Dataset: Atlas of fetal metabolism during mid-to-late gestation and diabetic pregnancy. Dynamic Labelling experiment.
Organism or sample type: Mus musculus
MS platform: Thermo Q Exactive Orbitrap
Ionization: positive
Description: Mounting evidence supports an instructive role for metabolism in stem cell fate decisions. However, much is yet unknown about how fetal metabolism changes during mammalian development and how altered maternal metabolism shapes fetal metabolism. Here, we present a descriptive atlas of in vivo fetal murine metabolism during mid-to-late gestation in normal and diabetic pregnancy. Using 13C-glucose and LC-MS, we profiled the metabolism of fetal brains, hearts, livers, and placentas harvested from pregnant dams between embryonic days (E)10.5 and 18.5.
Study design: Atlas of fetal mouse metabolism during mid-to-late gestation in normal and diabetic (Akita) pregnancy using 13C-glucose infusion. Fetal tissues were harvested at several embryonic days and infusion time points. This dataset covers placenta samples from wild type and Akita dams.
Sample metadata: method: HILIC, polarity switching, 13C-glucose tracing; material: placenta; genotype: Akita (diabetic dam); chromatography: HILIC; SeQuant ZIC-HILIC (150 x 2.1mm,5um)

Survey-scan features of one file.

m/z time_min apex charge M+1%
361.0858 7.05 5.5e4 - -
452.1774 7.05 4.4e4 - -
336.0858 7.05 3.5e4 - -
445.1607 7.05 2.5e4 - -
86.0958 7.11 7.0e4 - -
98.9833 7.11 6.8e4 - -
299.0745 7.11 6.7e4 - -
71.0726 7.11 6.3e4 - -
207.9880 7.11 5.3e4 - -
74.0155 7.11 4.6e4 - -
400.0376 7.11 2.3e4 - -
487.1962 7.16 6.6e4 - -
154.0581 7.16 6.1e4 - -
72.0556 7.16 6.1e4 - -
203.0519 7.16 6.0e4 - -
71.0716 7.16 3.7e4 - -
98.9816 7.16 3.6e4 - -
86.0941 7.16 3.4e4 - -
219.1737 7.16 2.6e4 - -
187.1257 7.16 2.5e4 - -
290.0323 7.21 5.5e4 - -
940.8843 7.21 3.6e4 - -
252.9030 7.21 1.8e4 - -
88.0394 7.26 7.2e4 - -
164.9877 7.26 7.2e4 - -
497.1378 7.26 5.2e4 - -
173.0915 7.31 6.9e4 - -
217.1289 7.31 6.1e4 - -
330.1379 7.31 5.3e4 - -
295.1014 7.31 5.2e4 - -
249.0529 7.31 5.0e4 - -
421.1715 7.31 2.4e4 - -
279.0465 7.31 1.9e4 - -
189.1227 7.36 6.5e4 - -
193.9821 7.36 6.1e4 - -
228.0737 7.36 6.0e4 - -
291.9735 7.36 5.5e4 - -
90.0462 7.36 2.0e4 - -
274.0673 7.36 1.9e4 - -
112.1080 7.36 1.9e4 - -
